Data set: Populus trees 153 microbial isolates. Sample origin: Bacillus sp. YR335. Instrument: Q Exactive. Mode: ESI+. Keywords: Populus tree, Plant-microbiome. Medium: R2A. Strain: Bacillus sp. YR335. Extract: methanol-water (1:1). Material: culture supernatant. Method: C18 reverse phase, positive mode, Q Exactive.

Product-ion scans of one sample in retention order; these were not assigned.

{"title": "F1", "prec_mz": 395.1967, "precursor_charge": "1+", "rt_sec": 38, "m_z": [189.1234, 215.1392, 233.1497, 291.1817, 311.1602, 312.1637, 333.1923, 341.1709, 359.1817, 395.1927], "i": [5.89, 6.51, 8.02, 11.13, 71.34, 7.47, 7.34, 13.68, 6.59, 100.00]}

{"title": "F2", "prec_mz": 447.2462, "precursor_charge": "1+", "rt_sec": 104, "m_z": [118.0863, 129.1023, 173.1286, 183.1129, 201.1234, 211.1079, 229.1185, 230.1222, 247.1291, 330.1661], "i": [4.62, 4.55, 77.00, 22.11, 40.75, 4.88, 100.00, 5.91, 9.68, 6.54]}

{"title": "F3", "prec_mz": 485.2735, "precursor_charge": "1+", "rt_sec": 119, "m_z": [132.1020, 175.1191, 179.0816, 197.0922, 197.1285, 243.1341, 310.1764, 371.2404, 372.2436, 485.2722], "i": [6.61, 16.20, 4.32, 5.95, 36.87, 31.13, 6.01, 100.00, 9.73, 21.69]}

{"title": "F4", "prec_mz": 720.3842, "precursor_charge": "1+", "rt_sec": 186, "m_z": [195.1129, 216.1235, 263.1393, 279.1704, 289.1548, 297.1808, 307.1655, 325.1755, 360.1921, 361.1954], "i": [2.90, 2.46, 18.90, 6.18, 2.53, 2.53, 6.77, 3.39, 100.00, 10.70]}

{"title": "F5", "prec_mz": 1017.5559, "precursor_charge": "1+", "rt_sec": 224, "m_z": [263.1394, 360.1920, 361.1959, 461.2394, 475.2553, 505.2659, 541.2869, 574.3242, 604.3347, 640.3559], "i": [17.91, 100.00, 8.16, 9.20, 16.22, 21.30, 7.21, 20.19, 19.47, 12.10]}

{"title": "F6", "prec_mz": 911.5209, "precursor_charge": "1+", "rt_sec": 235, "m_z": [237.1239, 263.1391, 336.1918, 360.1920, 361.1951, 407.2661, 435.2605, 436.2646, 453.2713, 534.3286], "i": [6.73, 19.62, 14.17, 100.00, 10.83, 4.87, 40.89, 5.74, 8.98, 17.52]}
